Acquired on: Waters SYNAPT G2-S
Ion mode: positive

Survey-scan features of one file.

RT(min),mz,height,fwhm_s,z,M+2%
8.89,485.287,1.2e4,17,-,-
8.97,727.456,4.1e4,12,1,-
8.97,772.485,1.9e4,20,-,-
8.97,683.430,1.7e4,12,-,-
8.97,228.231,5.9e3,15,-,-
8.97,441.261,4.6e3,15,-,-
8.97,597.081,2.2e3,12,-,-
9.03,551.352,1.9e4,20,-,-
9.03,327.249,4.9e3,17,-,-
9.03,283.223,4.1e3,17,-,-
9.03,313.212,3.6e3,12,-,-
9.03,291.228,2.1e3,17,-,-
9.09,350.265,8.7e3,17,1,-
9.09,331.222,6.1e3,15,-,-
9.09,375.249,5.1e3,15,-,-
9.09,282.278,3.6e3,12,-,-
9.09,419.274,3.5e3,12,-,-
9.09,550.427,1.9e3,28,1,-
9.23,297.239,2.5e4,12,1,-
9.31,473.341,1.1e4,25,-,-
9.31,341.265,1.0e4,17,1,-
9.31,429.315,9.0e3,13,-,-
9.31,385.290,5.6e3,13,-,-
9.37,447.268,2.7e3,20,-,-
9.50,311.254,6.0e4,12,1,-
9.50,355.280,1.9e4,20,1,-
9.50,327.227,2.9e3,16,-,-
9.50,327.098,2.1e3,20,1,-
9.50,371.253,2.1e3,25,-,-
9.56,256.262,2.0e4,15,-,-
9.56,337.233,3.8e3,16,1,-
9.56,184.888,3.7e3,79,-,-
9.64,399.305,2.9e3,28,1,-
9.64,413.285,2.6e3,25,-,-
9.64,171.149,2.1e3,256,-,-
9.78,200.862,2.1e3,92,-,-
9.83,325.270,1.9e4,16,-,-
9.83,170.096,7.9e3,156,1,-
9.91,369.295,1.8e4,15,1,-
9.91,413.321,1.4e4,15,-,-
9.91,457.347,9.5e3,15,-,-
9.91,550.624,8.3e3,12,-,-
9.91,501.373,3.2e3,23,-,-
9.97,317.119,2.0e3,243,-,-
10.24,427.336,2.6e3,16,-,-
10.57,413.264,2.6e4,16,1,5
10.57,429.237,1.3e4,16,1,-
10.57,215.125,3.1e3,243,-,-
10.63,393.295,8.4e3,16,1,-
10.63,409.269,1.9e3,23,-,-
10.71,229.140,4.3e3,248,-,-
10.84,338.340,5.7e3,23,-,-
11.04,173.078,6.8e3,243,-,-
11.04,441.295,3.6e3,20,1,-
11.04,457.268,3.0e3,20,1,-
11.09,217.104,5.9e3,251,-,-
11.23,273.166,2.4e3,246,-,-
11.63,684.197,4.1e3,20,1,65
11.77,610.179,1.1e4,15,1,39
12.29,685.430,4.4e3,12,1,-
12.29,663.448,2.6e3,12,-,-
13.16,557.091,5.4e3,12,-,-
13.16,102.127,3.5e3,15,-,-
13.22,242.924,1.1e4,17,-,-
13.22,226.951,1.0e4,17,-,-
13.22,103.955,6.3e3,24,-,-
13.22,446.885,5.8e3,17,-,-
13.22,362.924,5.4e3,17,-,-
13.22,158.963,5.3e3,20,-,-
13.22,378.899,5.2e3,17,-,-
13.22,258.898,4.9e3,17,-,-
13.22,430.911,4.7e3,17,-,-
13.22,144.982,3.7e3,84,-,-
13.22,122.924,3.6e3,17,-,-
13.22,462.859,3.4e3,17,1,-
13.22,394.872,3.0e3,17,-,-
13.22,128.143,3.0e3,17,-,-
13.22,105.953,3.0e3,24,-,-
13.22,106.950,2.9e3,20,-,-
13.22,232.896,2.3e3,20,-,-
13.22,174.937,2.1e3,20,-,-
13.28,194.117,3.1e3,20,1,-
13.28,802.794,2.2e3,17,-,-
13.36,124.086,2.3e4,12,-,-
13.36,230.139,9.9e3,15,-,-
13.36,118.086,9.5e3,17,-,-
13.42,139.987,5.1e4,20,-,-
13.42,141.983,1.8e4,12,-,-
13.42,115.964,1.4e4,12,-,-
13.42,125.986,8.4e3,20,-,-
13.42,214.917,8.0e3,12,-,-
13.42,117.959,6.0e3,12,-,-
13.42,182.961,4.9e3,12,-,-
13.42,137.964,4.5e3,16,-,-
13.42,102.954,3.5e3,12,-,-
13.42,138.971,2.9e3,12,-,-
13.42,135.926,2.2e3,12,-,-
13.49,133.929,4.4e3,16,-,-
13.49,109.969,2.2e3,20,-,-
13.63,113.963,2.3e4,32,1,-
13.69,137.987,2.0e4,36,1,-
13.69,141.958,6.6e3,36,-,-
13.69,126.971,5.0e3,39,1,-
13.69,142.966,3.2e3,43,-,-
13.69,262.856,2.3e3,36,-,-
13.69,172.976,2.2e3,39,-,-
13.74,190.932,6.6e3,47,-,-
13.74,191.940,3.5e3,32,-,-
13.74,158.961,3.4e3,47,-,-
13.74,208.943,3.1e3,47,-,-
13.74,130.966,2.9e3,47,-,-
13.74,117.935,2.8e3,47,-,-
13.74,112.956,2.8e3,52,-,-
13.74,114.971,2.7e3,39,-,-
13.74,131.950,2.1e3,36,-,-
